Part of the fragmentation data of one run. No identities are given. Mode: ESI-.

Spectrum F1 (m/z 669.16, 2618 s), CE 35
651.41,1000;507.36,589;345.34,425;489.42,292;578.84,245;494.78,226;625.33,175;518.29,151;433.12,128;490.28,116;506.06,115;649.91,103;633.34,102;627.37,100;623.13,87;357.91,86;553.08,86;347.06,84.

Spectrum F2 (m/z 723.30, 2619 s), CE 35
680.41,1000;678.19,793;544.45,767;562.44,759;706.18,579;705.39,504;561.34,428;352.18,390;688.27,358;543.44,296;663.38,282;695.41,272;677.31,263;644.79,258;681.29,247;545.43,242;634.16,234;704.26,216.

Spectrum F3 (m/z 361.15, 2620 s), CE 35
199.05,1000;271.01,320;301.06,122;155.10,73;160.96,72;241.09,40;223.08,34;343.13,29;130.96,20.

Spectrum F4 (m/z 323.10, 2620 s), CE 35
161.00,1000;233.11,756;305.09,312;113.01,288;143.05,240;100.94,196;277.13,149;179.02,143;221.08,126;203.10,122;235.10,103;293.27,66;279.08,61;131.01,58;124.98,58;167.01,47;275.18,43;215.00,43.

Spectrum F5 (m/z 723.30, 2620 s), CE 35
705.84,1000;562.17,960;678.14,920;694.17,638;578.12,609;680.49,604;604.17,411;706.50,391;561.29,345;544.34,336;543.10,308;679.33,305;559.28,292;408.82,270;643.10,256;545.16,247;682.48,239;381.14,200.

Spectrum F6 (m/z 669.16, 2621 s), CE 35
507.44,1000;345.31,584;651.51,534;578.54,298;267.10,255;587.82,247;609.22,247;506.36,213;650.40,206;625.26,204;429.27,198;471.42,143;387.11,140;542.79,137;489.16,136;561.34,125;396.78,123;430.76,116.

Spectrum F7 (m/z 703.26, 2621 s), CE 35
361.22,1000;685.40,776;385.12,494;583.47,383;523.19,303;659.12,260;477.29,253;661.29,230;687.53,171;541.59,171;642.64,159;673.62,156;301.35,154;325.14,144;198.94,142;657.78,139;664.10,135;369.83,133.

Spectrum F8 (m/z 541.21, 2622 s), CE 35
201.19,1000;523.22,961;463.95,353;361.21,348;379.19,296;339.02,288;405.23,265;469.14,200;363.40,165;386.16,156;509.42,128;181.32,99;481.34,94;497.11,91;314.17,91;494.80,87;495.47,84;522.50,81.

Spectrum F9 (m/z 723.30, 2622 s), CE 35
680.37,1000;634.24,854;544.18,823;678.26,720;705.44,528;675.27,446;642.29,431;563.21,380;663.19,352;706.42,332;624.79,288;385.43,281;481.41,279;702.35,254;547.63,248;688.48,239;661.33,218;223.24,205.

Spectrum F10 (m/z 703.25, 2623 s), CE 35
361.09,1000;541.17,787;385.24,710;658.56,515;523.19,327;199.03,281;685.44,256;684.19,254;394.08,251;643.49,249;363.25,211;431.11,180;667.21,175;623.32,170;341.12,163;412.26,149;511.17,148;536.38,147.

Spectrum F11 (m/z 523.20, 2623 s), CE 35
361.20,1000;433.23,675;199.11,472;463.32,335;505.31,226;343.19,188;403.41,149;415.34,133;300.91,104;241.17,94;493.18,89;427.24,63;155.12,55;329.33,48;271.21,42;345.58,38;479.41,38;160.96,33.

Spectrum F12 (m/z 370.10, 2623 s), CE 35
324.20,1000;323.11,190.

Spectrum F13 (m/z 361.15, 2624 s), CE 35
199.06,1000;271.05,332;200.16,188;301.07,145;271.98,97;161.03,65;343.10,57;155.07,46;241.18,44;223.07,34;302.12,33;344.20,23.

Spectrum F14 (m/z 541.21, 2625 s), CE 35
201.04,1000;523.24,726;451.29,655;479.30,621;405.22,610;503.36,556;495.30,488;524.31,360;343.15,359;505.40,351;361.25,323;191.22,282;497.41,234;243.27,232;481.56,222;345.35,202;452.46,196;469.08,193.

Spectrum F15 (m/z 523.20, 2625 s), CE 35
361.12,1000;433.28,712;199.06,489;463.31,365;505.09,284;403.39,246;343.14,188;301.08,185;415.35,104;271.08,80;155.14,47;223.12,41;493.35,41;311.22,30;479.26,27;241.13,26;340.95,26;191.28,25.

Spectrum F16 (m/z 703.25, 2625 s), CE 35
361.14,1000;549.32,319;685.26,225;667.40,201;626.30,196;562.85,194;336.75,181;592.76,162;684.31,152;687.41,142;365.31,120;532.43,114;525.56,98;657.12,98;222.97,97;627.88,96;566.37,90;421.22,89.

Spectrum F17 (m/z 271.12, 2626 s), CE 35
253.14,1000;227.12,451;235.15,396;199.18,335;211.07,127;241.11,126;225.12,89;215.03,88;209.14,86;242.95,63;183.00,36;109.03,27.

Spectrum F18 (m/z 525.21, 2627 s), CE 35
363.13,1000;465.20,275;201.09,248;435.20,135;303.18,132;405.30,117;507.20,56;273.17,34;345.27,27.

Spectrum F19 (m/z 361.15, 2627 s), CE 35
199.06,1000;270.98,301;200.12,121;301.06,121;343.22,71;160.96,51;272.04,47;241.06,45;155.10,41;302.09,31;223.12,22;331.04,20.

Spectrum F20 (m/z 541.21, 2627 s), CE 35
523.29,1000;495.28,720;497.22,564;361.20,418;405.23,375;521.12,321;445.34,306;503.23,293;420.79,274;201.13,253;443.23,219;363.45,213;499.40,206;303.06,188;460.33,187;455.26,180;475.21,164;367.19,149.

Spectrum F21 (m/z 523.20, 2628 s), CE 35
361.25,1000;433.13,812;199.09,741;403.24,374;463.29,327;415.13,269;301.11,227;505.15,168;343.15,128;271.06,57;223.16,37;155.04,28;469.32,27;506.13,21;267.21,20.

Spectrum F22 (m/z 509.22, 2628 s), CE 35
347.33,1000;491.31,999;463.28,413;329.28,264;419.35,138;389.04,92;449.40,66;406.33,53;461.33,51;303.30,50;369.25,48;465.46,46;479.26,43;185.02,40;327.14,38;492.38,35;401.33,33;473.25,33.

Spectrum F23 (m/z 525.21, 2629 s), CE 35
363.13,1000;201.13,307;465.16,269;435.13,158;303.20,125;405.39,94;507.22,58;272.90,34;345.24,26;243.21,21.

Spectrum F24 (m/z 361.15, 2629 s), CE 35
199.04,1000;271.00,319;301.07,137;343.16,85;200.06,76;161.01,62;241.09,49;155.06,31;331.13,28;272.07,23;223.04,23;201.06,20.

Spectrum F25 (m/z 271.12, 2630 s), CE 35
253.18,1000;227.15,449;235.16,412;199.07,236;241.17,128;211.09,122;191.19,85;213.20,80;225.11,65;183.20,39;197.01,39;151.09,29;209.24,26;251.04,23;179.11,22.

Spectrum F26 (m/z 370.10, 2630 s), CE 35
324.19,1000;323.09,203.

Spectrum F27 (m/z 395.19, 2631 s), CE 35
349.34,1000;351.26,153;377.12,121;299.15,61;333.22,47;335.17,30;364.96,27;212.10,22;269.17,21;264.11,21.

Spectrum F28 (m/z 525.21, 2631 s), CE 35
363.11,1000;201.08,309;465.26,253;303.08,156;435.08,123;405.33,97;507.35,77;273.01,43;345.26,40.

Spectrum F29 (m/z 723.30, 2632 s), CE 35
543.36,1000;704.98,976;700.34,430;651.05,418;549.39,407;561.19,352;705.62,260;542.40,246;569.10,239;701.29,239;385.11,224;679.18,207;691.66,177;560.47,172;680.45,159;269.00,142;706.43,122;369.73,121.

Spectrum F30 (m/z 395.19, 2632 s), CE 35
349.19,1000;351.20,104;377.18,71;298.92,47;313.81,45;240.09,36;333.12,32;305.23,29;380.35,23;367.44,22;335.24,21;233.24,20.

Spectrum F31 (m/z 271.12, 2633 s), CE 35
253.17,1000;227.18,772;235.22,263;199.04,210;241.10,133;211.07,119;213.05,99;209.27,72;225.45,62;191.11,49;164.90,45;185.29,40;183.14,39;169.08,31;146.81,30;181.27,26;163.07,24;179.10,22.

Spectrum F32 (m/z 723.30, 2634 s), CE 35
704.76,1000;701.26,751;679.40,621;561.85,587;632.73,559;542.75,512;593.35,427;680.45,419;513.26,414;543.51,412;421.69,359;516.59,317;615.40,275;347.46,275;678.51,272;707.37,253;475.51,249;677.18,235.

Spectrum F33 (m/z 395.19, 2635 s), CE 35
349.29,1000;351.12,93;377.11,39;333.10,36;299.07,31;305.12,26;323.38,20.

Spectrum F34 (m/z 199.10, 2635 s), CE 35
155.02,1000;137.03,193;181.09,119.

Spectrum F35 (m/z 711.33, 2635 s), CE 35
549.44,1000;693.20,496;667.31,346;665.28,275;439.37,227;487.36,210;638.83,196;376.97,178;649.19,169;548.35,154;353.28,152;523.17,151;621.48,145;405.38,137;572.37,120;349.15,119;592.88,116;519.03,114.

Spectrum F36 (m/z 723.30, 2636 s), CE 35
543.29,1000;561.46,610;677.15,253;547.14,173;546.21,171;399.56,158;557.15,125;679.31,120;705.39,119;517.56,92;661.14,90;560.46,87;524.01,81;296.90,76;489.23,76;355.19,70;663.53,70;338.92,69.

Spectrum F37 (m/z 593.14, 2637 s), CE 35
285.07,1000;284.08,483;327.18,223;255.14,152;257.13,102;357.20,57;283.04,48;447.25,41;229.13,32;256.04,31;227.08,29.

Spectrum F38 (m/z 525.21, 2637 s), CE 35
364.15,1000;363.20,632;201.09,477;202.13,362;466.20,266;508.24,212;465.29,191;436.30,189;304.12,108;507.15,89;406.21,85;435.12,78;345.09,75;346.29,69;303.16,68;405.29,67;274.05,54;273.12,44.

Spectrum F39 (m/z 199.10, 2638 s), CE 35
155.03,1000;137.05,188;181.07,109.

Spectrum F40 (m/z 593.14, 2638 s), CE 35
285.04,1000;284.09,506;327.11,223;255.14,152;257.06,76;357.16,47;283.05,35;229.18,28;299.21,25;565.30,24;447.21,24;227.08,22.

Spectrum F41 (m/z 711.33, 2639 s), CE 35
548.95,1000;667.20,546;693.20,493;531.32,355;563.43,334;505.38,247;503.44,225;667.81,180;689.84,168;638.06,161;358.34,156;385.15,152;694.88,143;347.10,141;349.32,133;327.23,129;665.30,117;489.06,116.

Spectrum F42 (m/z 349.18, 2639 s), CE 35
160.96,1000;178.94,607;187.11,535;142.99,493;112.97,352;304.99,213;119.00,213;330.76,194;100.92,193;303.02,137;130.98,127;331.49,100;125.12,97;158.92,93;321.12,83;259.23,67;148.96,52;291.16,51.

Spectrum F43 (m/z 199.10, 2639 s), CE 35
155.02,1000;136.96,170;181.00,112.

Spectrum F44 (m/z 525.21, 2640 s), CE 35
364.19,1000;363.17,581;201.12,537;466.26,351;508.27,349;202.11,299;436.33,165;304.09,125;303.18,112;406.35,93;346.21,92;405.36,86;345.26,67;507.24,66;465.13,59;435.26,43;482.29,37;339.04,33.

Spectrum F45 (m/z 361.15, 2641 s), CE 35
199.06,1000;271.12,177;155.13,80;161.01,68;301.15,61;241.12,31;343.11,24.

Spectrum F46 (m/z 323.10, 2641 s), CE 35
161.04,1000;233.02,857;305.06,437;143.02,354;112.91,314;100.95,309;277.08,213;178.95,212;220.97,210;293.17,122;124.94,91;235.13,90;203.06,88;275.05,83;263.08,69;279.11,65;118.99,64;166.96,60.

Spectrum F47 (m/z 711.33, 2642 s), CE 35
549.30,1000;693.27,430;621.26,325;665.23,223;334.92,208;548.41,206;666.88,185;531.45,167;550.22,159;689.04,145;667.56,126;486.50,123;640.20,114;537.28,113;623.36,104;653.01,98;477.23,88;647.43,81.

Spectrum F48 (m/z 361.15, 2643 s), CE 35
199.05,1000;271.08,142;301.17,60;155.08,60;160.97,43;241.12,31.

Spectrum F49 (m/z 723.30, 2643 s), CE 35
544.17,1000;679.42,633;543.21,596;706.23,473;345.29,385;642.35,316;561.78,272;314.24,257;508.33,247;592.38,236;447.89,222;637.40,218;634.17,178;538.70,171;636.31,170;213.10,152;270.32,147;367.20,133.

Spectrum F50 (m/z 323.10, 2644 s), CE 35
160.99,1000;233.03,694;305.20,406;113.01,282;143.04,204;100.91,203;221.10,151;178.96,137;203.06,117;277.07,109;263.18,97;124.94,67;279.19,64;293.17,58;235.11,53;155.06,48;167.04,48;275.15,44.

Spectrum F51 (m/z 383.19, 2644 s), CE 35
203.07,1000;365.19,734;293.24,564;263.12,256;285.09,253;243.07,132;205.16,122;221.09,108;153.01,96;178.71,94;233.25,94;337.13,92;323.27,92;235.16,87;310.30,86;339.30,84;292.61,76;347.42,76.

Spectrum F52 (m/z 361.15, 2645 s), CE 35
199.05,1000;271.08,126;154.99,70;301.12,61;160.88,52;241.15,26.

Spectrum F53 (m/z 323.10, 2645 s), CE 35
160.93,1000;233.09,727;305.12,496;112.86,247;143.01,235;100.98,194;277.17,171;221.09,155;179.05,148;203.01,120;235.08,72;293.20,64;263.19,62;279.11,61;215.02,56;119.02,54;274.93,54;245.13,42.

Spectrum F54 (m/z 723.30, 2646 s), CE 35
543.30,1000;544.22,891;699.50,461;705.33,258;575.24,234;706.35,214;635.40,207;373.25,188;561.47,184;572.41,169;441.26,167;385.44,156;677.73,145;456.20,138;482.26,134;680.43,130;474.14,128;503.43,128.

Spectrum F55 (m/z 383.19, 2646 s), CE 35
203.12,1000;293.15,347;365.17,260;263.11,253;221.23,113;323.23,107;365.94,62;339.20,58;322.62,49;287.16,49;285.42,48;153.09,45;167.21,44;215.27,43;243.22,41;233.24,40;216.99,39;251.32,37.

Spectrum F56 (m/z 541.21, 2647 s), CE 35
523.30,1000;201.18,933;487.19,638;405.21,307;505.11,227;503.30,214;527.19,210;497.32,189;475.21,169;461.27,168;379.21,153;443.46,151;428.32,124;343.31,123;323.40,108;363.37,105;481.22,97;495.28,96.

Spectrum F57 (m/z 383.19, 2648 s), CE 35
203.07,1000;293.02,587;365.35,274;262.98,186;339.09,132;329.26,98;304.53,64;220.97,63;323.18,53;337.14,45;347.40,45;353.30,43;273.28,36;153.03,36;245.24,35;243.00,35;172.85,32;303.23,31.

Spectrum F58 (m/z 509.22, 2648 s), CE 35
491.27,1000;347.21,517;329.34,177;465.26,119;463.25,115;346.30,110;490.34,69;448.47,49;303.22,48;473.11,47;419.49,43;492.29,41;345.28,40;449.34,38;311.20,35;387.33,33;447.26,27;328.25,24.

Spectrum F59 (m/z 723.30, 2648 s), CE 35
543.33,1000;544.26,854;562.33,667;705.39,571;680.47,287;531.10,274;536.31,240;507.47,240;559.30,239;561.41,206;679.37,196;316.41,195;514.12,177;695.14,166;632.46,158;400.35,156;546.30,148;585.16,141.

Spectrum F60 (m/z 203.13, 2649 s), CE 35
58.93,1000;143.10,968;185.16,760;157.03,41;159.13,39;140.82,39;173.03,34;175.10,30.

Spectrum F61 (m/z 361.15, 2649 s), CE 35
199.04,1000;270.93,157;301.06,110;200.04,73;160.97,53;155.11,45;343.19,43;241.17,33.

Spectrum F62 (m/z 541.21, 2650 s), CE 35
523.25,1000;201.18,475;379.18,324;343.20,211;487.29,207;363.24,199;505.34,148;512.86,139;495.35,133;475.31,133;303.16,83;294.66,68;259.27,64;360.97,63;511.31,57;433.41,53;323.19,45;387.44,40.

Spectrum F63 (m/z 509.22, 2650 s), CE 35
491.25,1000;347.28,676;329.25,240;463.14,126;303.23,114;465.25,94;490.16,81;346.27,65;449.33,58;419.19,46;389.28,44;311.19,37;492.26,36;481.96,34;328.53,33;388.44,33;160.95,28;473.30,26.

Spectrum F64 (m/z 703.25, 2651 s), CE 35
685.22,1000;361.26,704;378.04,690;541.35,681;564.34,652;626.64,591;523.11,533;550.62,528;683.94,506;659.36,404;613.21,388;583.35,377;582.27,329;540.34,303;643.16,286;612.37,263;692.69,239;670.50,232.

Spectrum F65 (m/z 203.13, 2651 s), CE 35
58.90,1000;185.08,903;143.00,708;157.14,75;158.97,62;141.20,44;188.11,30;175.05,23.

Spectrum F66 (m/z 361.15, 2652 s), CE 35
199.08,1000;301.08,206;270.96,179;200.11,72;160.94,57;343.15,55;155.17,36;241.16,30;302.00,23;223.18,21.

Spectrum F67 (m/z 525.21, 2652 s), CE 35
201.06,1000;363.17,960;507.29,367;345.24,340;465.38,204;303.17,94;435.26,91;273.02,88;405.27,56;362.00,29;505.86,28;243.16,23;339.23,23;429.08,21.

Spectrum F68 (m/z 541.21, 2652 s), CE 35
523.32,1000;201.00,377;505.43,265;475.33,237;405.34,212;379.30,160;421.16,138;362.96,106;343.06,95;521.36,92;215.06,81;497.47,76;417.04,74;487.35,66;470.43,62;337.19,61;345.37,60;183.06,58.

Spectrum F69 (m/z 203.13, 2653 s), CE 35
58.83,1000;185.03,744;143.11,712;159.01,118;157.07,63;173.11,39;112.83,33;174.91,31.

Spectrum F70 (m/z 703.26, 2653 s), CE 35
361.27,1000;385.32,837;671.34,741;548.24,705;564.33,634;666.99,601;541.65,450;559.24,434;379.57,424;583.41,406;283.16,344;587.55,307;612.70,299;337.33,203;523.22,157.

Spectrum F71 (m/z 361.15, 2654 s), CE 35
199.07,1000;301.09,250;271.03,208;200.13,113;343.16,57;160.97,48;155.18,43;302.15,39;272.13,30;241.16,28;223.08,26.

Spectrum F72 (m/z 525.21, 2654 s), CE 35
201.06,1000;363.17,637;507.29,383;345.27,341;465.25,151;435.08,114;303.15,91;405.39,73;273.00,48;183.05,30.

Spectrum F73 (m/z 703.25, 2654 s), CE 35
564.15,1000;685.30,966;361.25,516;671.23,415;659.32,391;627.31,323;540.05,255;582.38,243;631.43,231;565.41,215;642.31,186;583.27,181;522.22,168;577.17,162;443.29,144;629.13,140;415.89,136;457.00,134.

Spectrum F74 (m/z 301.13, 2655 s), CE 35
199.06,1000;240.97,104;223.10,54;257.23,44;283.24,32.

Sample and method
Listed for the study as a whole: food metagenome, blank sample
Mass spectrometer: LTQ-FT (Thermo Fisher Scientific)
This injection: food: Honey; organism: food metagenome
Dataset: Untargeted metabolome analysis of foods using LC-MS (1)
